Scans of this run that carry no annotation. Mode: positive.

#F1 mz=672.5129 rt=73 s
strong (>30%): 274.274
medium (5-30%): 672.516 655.314 590.318

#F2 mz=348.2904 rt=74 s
strong (>30%): 313.269 113.061 331.222 331.278 98.985 331.004
medium (5-30%): 163.111 331.261 330.257 313.249

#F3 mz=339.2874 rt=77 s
strong (>30%): 149.059 256.964 121.030 189.126 267.139
medium (5-30%): 321.283 217.123 161.097 321.189 59.065

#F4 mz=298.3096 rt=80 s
strong (>30%): 298.312 280.264
medium (5-30%): 281.249
weak (<5%): 263.236 256.965 250.255 151.027 245.223 270.276 95.088

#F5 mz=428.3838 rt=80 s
strong (>30%): 428.383 59.063
medium (5-30%): 88.112 322.177 411.345 410.307 393.289
weak (<5%): 322.195 383.336 367.963

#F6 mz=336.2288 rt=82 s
strong (>30%): 319.276 190.915 133.096 319.072 81.074 291.258
medium (5-30%): 180.105 276.066 59.066 216.951

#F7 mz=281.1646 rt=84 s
strong (>30%): 151.027 150.026 149.023
medium (5-30%): 281.165 207.093 206.092
weak (<5%): 205.092

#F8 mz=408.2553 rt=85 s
strong (>30%): 88.114 149.021 408.251 391.107 391.324 172.117 195.124 299.089 391.218 283.048

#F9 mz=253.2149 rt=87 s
strong (>30%): 253.213 236.175
medium (5-30%): 59.060 133.098 127.089 85.043 109.103 109.111 235.123 207.213

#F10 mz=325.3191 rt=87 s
strong (>30%): 325.320
medium (5-30%): 308.267
weak (<5%): 281.294 290.257 307.257 206.089 307.306 163.110 161.096 147.122

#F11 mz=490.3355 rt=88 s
strong (>30%): 490.337 88.112
medium (5-30%): 393.342 473.305 391.338 105.074 370.172 120.048 473.252 106.081

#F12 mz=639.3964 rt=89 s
strong (>30%): 639.398
medium (5-30%): 501.369 486.441
weak (<5%): 501.389 344.214 105.071 175.122 313.263

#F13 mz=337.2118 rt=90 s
strong (>30%): 337.213 59.063
medium (5-30%): 215.143 116.055 149.095 135.079
weak (<5%): 159.083 279.087 172.120

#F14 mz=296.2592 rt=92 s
strong (>30%): 149.023
medium (5-30%): 279.157 205.085

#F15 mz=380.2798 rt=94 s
strong (>30%): 102.128
medium (5-30%): 363.311 251.046 195.122 338.961 149.021 256.969 251.092
weak (<5%): 60.085 233.074

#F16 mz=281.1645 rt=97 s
strong (>30%): 151.028 150.027 149.023 281.166
medium (5-30%): 207.090 206.088 205.085
weak (<5%): 121.031 263.238

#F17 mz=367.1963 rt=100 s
strong (>30%): 367.194
medium (5-30%): 88.113
weak (<5%): 89.116 191.041 322.302 192.052 59.063 133.031 279.155 365.182

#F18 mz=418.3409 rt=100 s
strong (>30%): 418.342
medium (5-30%): 335.268 401.336 383.309 251.214
weak (<5%): 377.130 383.267 377.168 292.202 401.243

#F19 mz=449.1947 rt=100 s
strong (>30%): 449.198 390.267
medium (5-30%): 389.181
weak (<5%): 59.064 389.258 367.179 389.212 389.296

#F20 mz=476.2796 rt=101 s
strong (>30%): 476.275 433.230
medium (5-30%): 313.271 441.323 415.220 420.223 364.168 418.338 459.271 459.253

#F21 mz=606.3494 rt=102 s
strong (>30%): 606.353
medium (5-30%): 409.227 147.046 524.272 328.325 311.307
weak (<5%): 191.074 145.067 589.392 311.285

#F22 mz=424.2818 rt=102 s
strong (>30%): 407.259 407.338 424.282 155.010
medium (5-30%): 239.149 253.252 133.088 89.059
weak (<5%): 177.109

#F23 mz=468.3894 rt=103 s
strong (>30%): 468.385 451.360
medium (5-30%): 283.177 133.086 89.061
weak (<5%): 257.250 177.112

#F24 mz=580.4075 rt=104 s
strong (>30%): 522.354
medium (5-30%): 301.141 302.145 184.072 580.414 504.341 520.257

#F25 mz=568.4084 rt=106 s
strong (>30%): 510.354 184.073
medium (5-30%): 568.407

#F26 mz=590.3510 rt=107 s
strong (>30%): 510.431 493.410 532.336
medium (5-30%): 473.254 367.283 510.465 573.410 177.108 283.166 282.262

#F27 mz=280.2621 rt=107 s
strong (>30%): 149.024 150.027
medium (5-30%): 206.089 205.085 121.029

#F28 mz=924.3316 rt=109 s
strong (>30%): 808.227 924.336 866.284
weak (<5%): 864.549

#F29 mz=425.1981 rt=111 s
strong (>30%): 425.197 408.338 408.258
medium (5-30%): 155.012 133.090 407.258 407.342 365.182 89.060 305.218

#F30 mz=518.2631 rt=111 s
strong (>30%): 518.264
medium (5-30%): 459.245 457.204 321.172 475.218 381.302
weak (<5%): 483.271 145.066 458.393 189.093

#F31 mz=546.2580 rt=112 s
strong (>30%): 546.255
medium (5-30%): 449.382 466.414 487.270 503.211 457.206 268.269 529.365
weak (<5%): 268.302 518.260

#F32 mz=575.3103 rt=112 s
strong (>30%): 575.312 279.158
medium (5-30%): 280.159 149.023 205.085 206.087 297.236 59.061
weak (<5%): 150.025 228.262

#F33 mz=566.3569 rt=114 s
strong (>30%): 566.354 367.285 508.305
medium (5-30%): 508.328 530.140 59.064 402.250
weak (<5%): 472.186 184.078 549.471

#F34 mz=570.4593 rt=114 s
strong (>30%): 512.359 570.452
medium (5-30%): 511.357 371.226 184.071 553.431 511.276

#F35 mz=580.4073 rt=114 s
strong (>30%): 522.356 302.144 301.141
medium (5-30%): 302.306 537.251 184.072 439.284 284.297 510.359 504.348

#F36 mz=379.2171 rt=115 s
strong (>30%): 319.195
medium (5-30%): 379.215 250.084 320.194 232.076

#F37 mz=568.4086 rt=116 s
strong (>30%): 510.355
medium (5-30%): 568.406 184.074 492.344

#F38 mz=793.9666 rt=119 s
strong (>30%): 532.337 793.968 284.330
medium (5-30%): 510.350 533.353 510.366 473.251 473.282 548.326 776.554

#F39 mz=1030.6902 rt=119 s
strong (>30%): 1030.688
medium (5-30%): 1019.706
weak (<5%): 510.354 532.336 776.018 1020.706 104.111 473.273 492.347

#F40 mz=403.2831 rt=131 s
strong (>30%): 403.280
medium (5-30%): 311.236
weak (<5%): 293.226 284.265 59.062 173.131 345.215 185.129 368.323 269.230

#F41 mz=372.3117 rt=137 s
strong (>30%): 263.239 337.275 355.283 245.227
medium (5-30%): 283.262 355.115 175.146 95.086 123.118 161.130

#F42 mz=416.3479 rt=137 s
strong (>30%): 297.281 296.199 59.064 295.194
medium (5-30%): 356.224 399.319 381.317
weak (<5%): 355.236 399.293 356.264

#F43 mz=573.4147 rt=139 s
strong (>30%): 573.415 453.179
medium (5-30%): 453.203 513.131 295.142 256.960
weak (<5%): 571.491 556.435 513.206 513.245

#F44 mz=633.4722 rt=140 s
strong (>30%): 573.418 573.348
medium (5-30%): 282.281 282.315 242.283 352.320 377.131 243.288 261.041 335.293

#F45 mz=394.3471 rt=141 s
strong (>30%): 377.261 377.327
medium (5-30%): 195.122 359.255 376.324
weak (<5%): 282.280 302.190

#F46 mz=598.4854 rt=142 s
strong (>30%): 598.485
medium (5-30%): 581.453 581.482 562.335 317.114
weak (<5%): 301.278 242.288 320.239 279.165 536.207

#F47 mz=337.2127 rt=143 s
strong (>30%): 59.064
medium (5-30%): 279.095
weak (<5%): 310.312

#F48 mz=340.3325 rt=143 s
strong (>30%): 59.064 282.280
medium (5-30%): 323.300 322.221 322.281 322.351 172.077 305.280
weak (<5%): 323.273 266.290

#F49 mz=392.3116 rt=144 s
strong (>30%): 149.023 150.026 336.327
medium (5-30%): 319.300 337.315 252.051 301.300 338.325 279.156 351.191

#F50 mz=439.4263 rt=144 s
strong (>30%): 439.422 321.208 88.114 59.062
medium (5-30%): 379.171 380.247 379.263 377.190 379.242 335.178

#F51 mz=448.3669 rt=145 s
strong (>30%): 448.360
medium (5-30%): 59.063 413.295
weak (<5%): 431.280 390.343 367.321 288.038 388.230 138.066 165.168

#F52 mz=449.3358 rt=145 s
strong (>30%): 59.063 440.811
medium (5-30%): 431.371 187.111 319.289 171.166 74.096
weak (<5%): 389.190 389.232

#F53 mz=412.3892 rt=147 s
strong (>30%): 412.390 376.321 59.062
weak (<5%): 394.370

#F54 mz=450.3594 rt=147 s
strong (>30%): 450.358
medium (5-30%): 391.281 59.064 391.301 397.314 149.025
weak (<5%): 415.323 404.350 390.221 390.261

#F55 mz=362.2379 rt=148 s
strong (>30%): 321.211
medium (5-30%): 327.251 362.237 345.258

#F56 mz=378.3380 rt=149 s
strong (>30%): 337.191 100.113
medium (5-30%): 297.006 335.157 257.972 295.176 360.343 343.240 318.328 291.189

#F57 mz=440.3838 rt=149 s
strong (>30%): 321.212 380.244
medium (5-30%): 440.380 322.209 382.333 423.392 339.218
weak (<5%): 382.380

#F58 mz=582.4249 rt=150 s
strong (>30%): 524.372
medium (5-30%): 270.280 300.283 539.280 184.073 522.256 461.223 302.150 565.432 506.367

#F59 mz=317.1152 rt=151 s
strong (>30%): 317.115
medium (5-30%): 257.264 256.963
weak (<5%): 276.290 149.063 256.263 121.027 272.282 234.124 98.974

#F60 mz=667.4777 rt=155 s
strong (>30%): 667.484
medium (5-30%): 658.966
weak (<5%): 133.085 89.063 607.134 177.110 665.343 555.244 401.356 397.247

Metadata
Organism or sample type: Mus musculus
Sample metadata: time: 24 weeks of age; treatment: control diet; strain: C57BL/6; material: dorsal root ganglia
Project: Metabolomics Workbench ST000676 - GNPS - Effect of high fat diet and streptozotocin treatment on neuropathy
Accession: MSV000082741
